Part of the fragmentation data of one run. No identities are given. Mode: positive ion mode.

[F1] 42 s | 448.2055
masses: [169.0974, 183.1159, 240.1674, 271.2134, 303.1823, 323.1574, 337.1749, 406.1887, 430.1899, 448.2055]
heights: [27, 18, 8, 10, 10, 13, 9, 9, 8, 100]

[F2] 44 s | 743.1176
masses: [105.0687, 106.0738, 122.0565, 122.0954, 540.9924, 622.0282, 623.0335, 624.0226, 644.0131, 723.9902]
heights: [18, 5, 6, 14, 5, 100, 16, 5, 29, 5]

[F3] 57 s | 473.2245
masses: [116.0703, 195.0753, 196.0801, 223.0704, 224.0740, 294.1472, 322.1378, 323.1382]
heights: [10, 54, 6, 100, 17, 7, 9, 5]

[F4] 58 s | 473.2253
masses: [116.0683, 166.0499, 177.0648, 195.0772, 196.0754, 223.0711, 224.0763, 232.1423, 294.1425, 322.1457]
heights: [10, 6, 5, 46, 10, 100, 10, 8, 10, 6]

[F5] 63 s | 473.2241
masses: [116.0687, 195.0766, 196.0783, 223.0715, 224.0737, 232.1445, 294.1461, 322.1398]
heights: [15, 58, 6, 100, 14, 4, 15, 10]

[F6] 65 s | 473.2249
masses: [116.0701, 195.0764, 196.0815, 213.0892, 223.0712, 224.0732, 294.1455, 322.1383]
heights: [14, 48, 6, 5, 100, 10, 16, 7]

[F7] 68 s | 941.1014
masses: [320.0782, 321.0794, 322.0797, 644.0107, 645.0038]
heights: [100, 12, 9, 27, 5]

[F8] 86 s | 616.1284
masses: [145.0318, 159.0272, 163.0421, 311.0320, 321.0624, 329.0425, 491.0756]
heights: [7, 100, 9, 15, 45, 14, 6]

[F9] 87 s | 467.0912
masses: [97.0280, 137.0457, 145.0319, 174.9933, 193.0026, 211.0113, 311.0309, 312.0324, 329.0424, 330.0438]
heights: [9, 12, 16, 12, 11, 9, 100, 22, 95, 13]

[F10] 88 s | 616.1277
masses: [145.0317, 159.0273, 160.0304, 163.0425, 311.0318, 321.0630, 322.0663, 329.0420]
heights: [6, 100, 5, 6, 13, 43, 5, 11]

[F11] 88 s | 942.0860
masses: [159.0268, 160.0313, 163.0419, 321.0631, 322.0652, 323.0622, 343.0452]
heights: [100, 9, 7, 99, 16, 8, 10]

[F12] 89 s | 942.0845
masses: [159.0276, 163.0409, 321.0623, 322.0663, 323.0605]
heights: [100, 5, 93, 13, 4]

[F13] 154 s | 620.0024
masses: [331.9559, 393.9706, 413.9770, 415.9761, 455.9878, 475.9932, 477.9890, 540.0064, 541.0103, 558.0168]
heights: [9, 22, 12, 11, 13, 20, 36, 100, 12, 33]

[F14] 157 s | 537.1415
masses: [205.0163, 206.0188, 217.1333, 223.0272, 224.0303, 241.0383, 259.0482, 371.0815, 372.0846, 389.0889]
heights: [80, 7, 5, 100, 6, 80, 14, 45, 9, 7]

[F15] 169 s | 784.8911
masses: [141.1010, 169.0962, 240.1357, 301.1877, 311.1733, 529.2825, 701.3635, 713.8549, 714.3533, 714.8507]
heights: [22, 27, 35, 100, 17, 28, 15, 64, 47, 32]

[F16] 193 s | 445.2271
masses: [120.0811, 184.0898, 185.0974, 188.1071, 201.1160, 202.1215, 216.1381, 217.1428, 342.1618, 401.2386]
heights: [6, 63, 35, 7, 15, 14, 100, 13, 11, 23]

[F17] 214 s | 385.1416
masses: [124.0745, 136.1108, 179.0950, 180.1013, 181.1022, 260.1251, 383.2081]
heights: [21, 6, 4, 100, 23, 11, 5]

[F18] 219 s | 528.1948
masses: [427.1431, 469.1572, 485.1427, 487.1674, 488.1682, 503.1656, 505.1789, 506.1797, 507.1746, 523.1877]
heights: [7, 4, 5, 40, 6, 9, 100, 19, 8, 6]

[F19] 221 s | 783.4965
masses: [229.1532, 284.1992, 329.1825, 424.2567, 438.2724, 442.2669, 456.2810, 537.3372, 555.3523, 783.4984]
heights: [100, 31, 20, 24, 28, 53, 21, 27, 70, 33]

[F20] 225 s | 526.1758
masses: [369.1700, 387.1838, 405.1953, 423.2026, 485.1494, 486.1540, 487.1517, 503.1593, 504.1629, 505.1548]
heights: [6, 10, 8, 5, 63, 11, 7, 100, 25, 9]

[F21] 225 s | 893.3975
masses: [271.2041, 295.2113, 313.2173, 331.2249, 332.2276, 349.2359, 350.2371, 371.2174]
heights: [14, 5, 6, 100, 23, 29, 10, 4]

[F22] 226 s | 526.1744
masses: [180.1021, 351.1618, 405.1930, 467.1393, 485.1509, 486.1503, 503.1591, 504.1620, 521.1733, 522.1714]
heights: [6, 6, 7, 8, 51, 12, 100, 23, 14, 7]

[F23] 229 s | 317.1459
masses: [106.0642, 134.0585, 135.0652, 136.0728, 148.0739, 149.0782, 166.0837, 176.0689, 194.0787, 195.0823]
heights: [7, 22, 7, 8, 100, 13, 49, 24, 65, 8]

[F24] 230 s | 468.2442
masses: [271.1415, 285.1566, 343.1599, 344.1697, 345.1732, 468.2454]
heights: [4, 18, 16, 100, 25, 6]

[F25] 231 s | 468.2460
masses: [110.0695, 212.1272, 284.1495, 285.1584, 343.1620, 344.1701, 345.1724, 466.2873, 468.2464]
heights: [5, 5, 5, 16, 20, 100, 27, 4, 6]

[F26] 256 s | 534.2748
masses: [241.1316, 408.2786, 411.2185, 429.2309, 430.2335, 447.2405, 465.2546, 483.2651, 484.2654, 511.2588]
heights: [41, 22, 56, 100, 22, 91, 74, 76, 27, 21]

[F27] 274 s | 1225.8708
masses: [337.2558, 355.2631, 356.2684, 373.2751, 374.2748, 391.2862, 392.2871, 817.5830, 818.5970]
heights: [5, 100, 26, 95, 30, 23, 5, 9, 8]

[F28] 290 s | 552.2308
masses: [393.2093, 395.2252, 411.2183, 413.2363, 414.2395, 431.2471, 493.1907, 494.1969, 511.2038, 512.2050]
heights: [26, 71, 27, 100, 23, 32, 76, 25, 60, 22]

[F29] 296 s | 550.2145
masses: [411.2223, 429.2316, 430.2328, 447.2413, 448.2438, 509.1894, 510.1924, 527.1998, 528.2034, 545.2064]
heights: [34, 31, 12, 74, 22, 42, 13, 100, 23, 24]

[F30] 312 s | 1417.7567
masses: [339.2685, 357.2791, 358.2825, 375.2889, 376.2934, 749.5742, 767.5828, 847.5383, 865.5494]
heights: [5, 100, 26, 25, 6, 4, 8, 5, 6]

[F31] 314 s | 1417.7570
masses: [339.2681, 357.2792, 358.2827, 375.2891, 376.2935, 767.5829, 847.5373, 865.5497]
heights: [6, 100, 27, 23, 7, 6, 5, 6]

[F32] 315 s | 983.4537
masses: [357.2797, 397.2715, 398.2744, 511.2047, 517.2209, 529.2177, 787.5179, 885.4869, 886.4908, 887.4897]
heights: [14, 100, 22, 17, 11, 26, 8, 74, 46, 18]

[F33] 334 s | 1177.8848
masses: [339.2682, 357.2788, 358.2820, 375.2888, 376.2921]
heights: [6, 100, 27, 27, 8]

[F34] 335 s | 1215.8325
masses: [431.2476, 805.5313, 806.5336, 823.5400, 824.5447, 825.5474, 841.5504, 842.5562, 1215.8315]
heights: [6, 11, 5, 100, 52, 16, 22, 11, 13]

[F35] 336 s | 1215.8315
masses: [805.5329, 823.5403, 824.5440, 825.5441, 826.5493, 841.5544]
heights: [6, 100, 51, 15, 4, 4]

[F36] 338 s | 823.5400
masses: [429.2339, 431.2428, 435.2495, 447.2437, 449.2607, 465.2531, 467.2624, 624.8705, 821.5215, 823.5416]
heights: [26, 19, 39, 18, 18, 21, 16, 27, 100, 49]

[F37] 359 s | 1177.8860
masses: [339.2686, 357.2791, 358.2823, 375.2894, 376.2928, 785.5926, 786.5960]
heights: [6, 100, 27, 18, 5, 15, 8]

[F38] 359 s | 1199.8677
masses: [415.2821, 416.2857, 417.2882, 433.2927, 807.5743, 808.5778]
heights: [100, 27, 4, 13, 19, 10]

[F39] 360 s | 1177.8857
masses: [339.2685, 357.2789, 358.2823, 375.2893, 376.2928, 785.5924, 786.5958]
heights: [6, 100, 26, 17, 5, 12, 7]

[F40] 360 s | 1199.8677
masses: [415.2820, 416.2854, 417.2881, 433.2926, 807.5748, 808.5783]
heights: [100, 27, 4, 13, 16, 9]

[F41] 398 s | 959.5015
masses: [169.0482, 959.4986]
heights: [5, 100]

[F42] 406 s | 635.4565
masses: [243.0895, 261.1026, 319.1949, 337.2052, 338.2110, 355.2166, 356.2178, 373.2248, 635.4493]
heights: [8, 9, 9, 74, 15, 100, 23, 7, 5]

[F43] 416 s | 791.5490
masses: [383.3323, 397.2416, 415.2517, 416.2592, 433.2626, 434.2628, 451.2739, 452.2727, 791.5551]
heights: [6, 4, 43, 13, 53, 14, 100, 22, 41]

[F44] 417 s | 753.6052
masses: [149.1336, 163.1468, 195.1363, 223.1672, 237.1862, 263.2013, 323.2713, 341.2831, 359.2960, 360.2972]
heights: [17, 10, 18, 7, 9, 10, 14, 11, 100, 23]

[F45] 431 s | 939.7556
masses: [339.2214, 345.2372, 357.2310, 358.2340, 375.2422, 639.4872, 640.4901, 641.4941]
heights: [17, 11, 30, 6, 20, 100, 34, 6]

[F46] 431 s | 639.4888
masses: [321.2094, 337.0960, 339.2209, 340.2270, 357.2308, 358.2311, 359.2339, 375.2423, 376.2523, 639.4896]
heights: [20, 5, 96, 10, 100, 23, 5, 44, 10, 19]

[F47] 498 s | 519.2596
masses: [251.0530, 307.1099, 363.1751, 517.3748, 519.2618]
heights: [6, 8, 15, 4, 100]

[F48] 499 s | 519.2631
masses: [251.0482, 307.1105, 363.1716, 364.1758, 419.2361, 517.3753, 519.2612]
heights: [7, 10, 17, 6, 6, 7, 100]

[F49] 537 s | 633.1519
masses: [223.0624, 224.0625, 299.0678, 301.0608, 343.0199, 357.0681, 358.0736, 361.0225, 431.0876, 633.1504]
heights: [6, 6, 5, 4, 5, 12, 4, 4, 4, 100]

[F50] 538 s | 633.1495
masses: [223.0640, 225.0598, 287.0078, 299.0606, 301.0582, 355.0704, 356.0689, 357.0686, 358.0694, 633.1497]
heights: [7, 6, 4, 4, 4, 5, 5, 12, 4, 100]

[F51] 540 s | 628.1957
masses: [223.0644, 225.0432, 266.9986, 281.0508, 285.0099, 299.0614, 355.0700, 356.0695, 357.0681, 359.0295]
heights: [49, 21, 21, 26, 35, 42, 100, 29, 17, 20]

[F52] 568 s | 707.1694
masses: [223.0640, 299.0664, 300.0593, 355.0714, 356.0700, 357.0699, 360.0307, 361.0289, 431.0854, 707.1678]
heights: [4, 5, 4, 8, 4, 13, 3, 4, 3, 100]

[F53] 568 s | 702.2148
masses: [223.0639, 285.0102, 299.0619, 341.0190, 355.0698, 356.0714, 357.0667, 359.0295, 371.1005, 429.0881]
heights: [45, 36, 44, 20, 100, 45, 26, 44, 25, 27]

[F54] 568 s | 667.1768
masses: [149.0451, 221.0832, 225.0437, 239.0945, 311.2964, 341.0168, 355.0692, 359.0287, 360.0285, 429.0888]
heights: [27, 23, 32, 23, 26, 61, 37, 100, 30, 31]

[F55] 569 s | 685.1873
masses: [223.0636, 266.9980, 285.0098, 299.0612, 341.0177, 355.0693, 356.0722, 359.0292, 371.0979, 429.0879]
heights: [45, 23, 31, 31, 38, 100, 35, 65, 28, 36]

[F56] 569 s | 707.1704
masses: [223.0629, 225.0605, 285.0119, 299.0621, 301.0586, 355.0689, 356.0695, 357.0661, 431.0846, 707.1680]
heights: [5, 4, 4, 4, 4, 6, 5, 10, 4, 100]

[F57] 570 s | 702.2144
masses: [223.0624, 285.0093, 299.0602, 341.0193, 355.0694, 356.0707, 357.0683, 359.0292, 371.1022, 429.0908]
heights: [53, 37, 39, 25, 100, 39, 20, 43, 33, 33]

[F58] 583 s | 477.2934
masses: [80.9477, 147.1158, 253.0433, 254.0469, 271.0486, 309.1064, 310.1110, 363.1733, 365.1676, 366.1676]
heights: [5, 7, 100, 12, 9, 71, 7, 6, 41, 12]

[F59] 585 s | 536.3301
masses: [253.0408, 281.2923, 282.2791, 283.2827, 285.0109, 299.3043, 309.1054, 355.0700, 365.1685, 366.1748]
heights: [26, 20, 100, 31, 14, 12, 30, 15, 29, 17]

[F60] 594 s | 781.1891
masses: [281.0522, 299.0654, 355.0693, 356.0727, 357.0678, 359.0295, 371.1014, 373.0996, 429.0854, 781.1891]
heights: [5, 6, 12, 13, 16, 5, 6, 6, 4, 100]

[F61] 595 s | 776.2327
masses: [223.0639, 281.0511, 299.0617, 355.0698, 356.0699, 357.0677, 359.0283, 371.1019, 372.1016, 429.0899]
heights: [28, 25, 38, 100, 30, 15, 28, 29, 16, 23]

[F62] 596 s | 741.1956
masses: [147.0648, 149.0446, 225.0428, 281.0513, 299.0612, 300.0624, 341.0182, 355.0702, 359.0301, 415.0359]
heights: [24, 43, 22, 56, 100, 26, 33, 23, 53, 26]

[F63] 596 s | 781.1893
masses: [223.0639, 299.0615, 355.0700, 356.0726, 357.0680, 361.0261, 371.1021, 372.1037, 373.0993, 781.1868]
heights: [7, 8, 14, 13, 16, 6, 5, 5, 5, 100]

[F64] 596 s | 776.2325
masses: [223.0639, 281.0501, 285.0097, 299.0616, 355.0697, 356.0695, 357.0670, 359.0294, 371.1002, 429.0884]
heights: [33, 20, 25, 46, 100, 36, 22, 33, 33, 22]

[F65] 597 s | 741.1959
masses: [149.0447, 221.0849, 225.0430, 239.0958, 281.0512, 299.0612, 300.0628, 341.0163, 359.0296, 415.0374]
heights: [30, 29, 26, 35, 59, 100, 27, 30, 43, 31]

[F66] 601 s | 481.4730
masses: [198.1842, 225.2306, 226.2182, 243.2432, 254.2500, 281.2963, 282.2805, 283.2838, 299.3076, 310.3183]
heights: [9, 12, 100, 11, 8, 9, 96, 21, 7, 8]

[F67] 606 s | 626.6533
masses: [190.9022, 299.0615, 355.0725, 477.9906, 478.9923, 541.0187, 542.0169, 623.0320, 624.0355, 625.0369]
heights: [7, 6, 10, 11, 10, 15, 11, 100, 71, 19]

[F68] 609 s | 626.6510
masses: [190.9009, 331.9451, 415.9716, 477.9961, 540.0153, 541.0121, 559.0312, 623.0301, 624.0331, 625.0343]
heights: [6, 5, 6, 10, 6, 12, 6, 100, 78, 14]

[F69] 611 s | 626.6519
masses: [190.9009, 355.0713, 477.9881, 478.9914, 541.0113, 542.0168, 559.0129, 623.0305, 624.0361, 625.0324]
heights: [12, 6, 7, 6, 18, 9, 9, 100, 90, 10]

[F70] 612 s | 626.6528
masses: [190.9041, 355.0702, 415.9737, 479.0009, 541.0070, 542.0154, 622.9592, 623.0318, 624.0332, 625.0328]
heights: [11, 5, 6, 8, 13, 11, 5, 100, 77, 15]

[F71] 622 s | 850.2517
masses: [223.0646, 281.0498, 299.0637, 355.0699, 356.0715, 357.0693, 359.0277, 371.1006, 429.0885, 430.0905]
heights: [22, 13, 29, 100, 44, 22, 27, 38, 21, 13]

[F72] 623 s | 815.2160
masses: [221.0847, 239.0937, 281.0512, 285.0119, 299.0626, 355.0698, 356.0705, 357.0670, 359.0268, 415.0384]
heights: [19, 32, 30, 16, 49, 100, 36, 20, 23, 24]

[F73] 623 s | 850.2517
masses: [223.0633, 281.0513, 285.0092, 299.0619, 355.0701, 356.0695, 357.0693, 359.0283, 371.1027, 429.0896]
heights: [20, 15, 15, 30, 100, 35, 16, 24, 32, 23]

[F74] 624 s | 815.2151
masses: [221.0839, 239.0949, 281.0529, 285.0103, 299.0626, 355.0699, 356.0705, 357.0674, 359.0278, 415.0368]
heights: [25, 39, 21, 28, 54, 100, 33, 27, 23, 21]

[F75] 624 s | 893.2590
masses: [223.0642, 281.0504, 299.0610, 355.0700, 356.0700, 357.0710, 359.0283, 371.1009, 429.0905, 445.1183]
heights: [16, 13, 27, 100, 28, 22, 23, 26, 22, 14]

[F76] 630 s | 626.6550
masses: [190.9012, 245.9324, 355.0711, 456.9879, 541.0082, 542.0106, 559.0193, 623.0326, 624.0356, 625.0401]
heights: [9, 4, 7, 5, 17, 7, 6, 100, 59, 10]

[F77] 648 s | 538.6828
masses: [281.2939, 282.2807, 283.2826, 299.3082, 318.7896, 363.7911, 381.7976, 408.7886, 426.7921, 453.7823]
heights: [15, 100, 11, 13, 22, 16, 11, 14, 14, 15]

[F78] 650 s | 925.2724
masses: [223.0627, 299.0621, 341.0191, 355.0711, 356.0705, 357.0681, 359.0290, 371.1003, 429.0892, 445.1174]
heights: [26, 28, 20, 100, 40, 22, 28, 52, 42, 20]

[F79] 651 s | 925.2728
masses: [223.0638, 299.0621, 341.0191, 355.0694, 356.0713, 357.0683, 359.0291, 371.1007, 429.0892, 445.1192]
heights: [22, 28, 13, 100, 31, 17, 31, 46, 32, 15]

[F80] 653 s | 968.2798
masses: [239.0950, 299.0608, 341.0144, 355.0705, 356.0701, 357.0675, 359.0273, 371.0996, 429.0903, 445.1250]
heights: [15, 28, 18, 100, 30, 21, 33, 19, 35, 15]

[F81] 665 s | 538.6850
masses: [280.2630, 281.2927, 282.2791, 283.2829, 299.3044, 318.7912, 336.8001, 363.7884, 408.7932, 453.7845]
heights: [13, 17, 100, 20, 12, 30, 17, 27, 19, 19]

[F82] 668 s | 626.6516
masses: [190.9017, 223.0634, 299.0627, 355.0688, 541.0024, 542.0214, 622.0291, 623.0356, 624.0322, 625.0360]
heights: [11, 8, 7, 21, 7, 10, 8, 100, 58, 11]

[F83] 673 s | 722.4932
masses: [495.2678, 496.2659, 551.3271, 552.3320, 607.3918, 608.3943, 663.4523, 664.4601, 685.4376, 686.4372]
heights: [26, 7, 32, 11, 26, 10, 19, 8, 100, 32]

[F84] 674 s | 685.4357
masses: [190.9026, 685.4360]
heights: [1, 100]

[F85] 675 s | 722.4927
masses: [495.2670, 496.2708, 551.3295, 552.3351, 607.3914, 608.3917, 663.4541, 664.4580, 685.4359, 686.4385]
heights: [26, 8, 22, 9, 25, 9, 15, 10, 100, 32]

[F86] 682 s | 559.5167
masses: [559.1286, 559.3856, 559.4169, 559.5189]
heights: [9, 12, 13, 100]

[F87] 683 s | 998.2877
masses: [281.0502, 299.0621, 300.0617, 355.0707, 356.0701, 357.0709, 359.0280, 371.1009, 373.1021, 429.0888]
heights: [13, 17, 14, 100, 19, 15, 25, 43, 13, 24]

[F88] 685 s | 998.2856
masses: [281.0498, 285.0088, 299.0624, 355.0700, 356.0691, 359.0294, 371.1000, 372.1038, 429.0880, 430.0897]
heights: [24, 19, 28, 100, 25, 35, 43, 18, 35, 18]

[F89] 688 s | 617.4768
masses: [393.9677, 415.9697, 455.9896, 475.9968, 477.9910, 540.0067, 558.0157, 559.5170, 560.5208, 615.5784]
heights: [7, 9, 7, 8, 20, 38, 10, 100, 42, 7]

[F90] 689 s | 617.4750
masses: [393.9673, 413.9789, 475.9970, 477.9861, 540.0023, 558.0113, 559.5163, 560.5176, 561.5254, 615.5826]
heights: [7, 8, 10, 17, 37, 11, 100, 30, 9, 6]

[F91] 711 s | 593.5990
masses: [309.3278, 310.3115, 311.3197, 312.3201, 327.3376, 328.3413, 593.5983]
heights: [28, 100, 17, 4, 30, 6, 6]

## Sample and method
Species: Acinonyx jubatus
Mass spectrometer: maXis
Sample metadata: material: feces; treatment: beef-only diet; method: C18 UHPLC, maXis Q-TOF, positive mode; extract: 50% methanol
Dataset: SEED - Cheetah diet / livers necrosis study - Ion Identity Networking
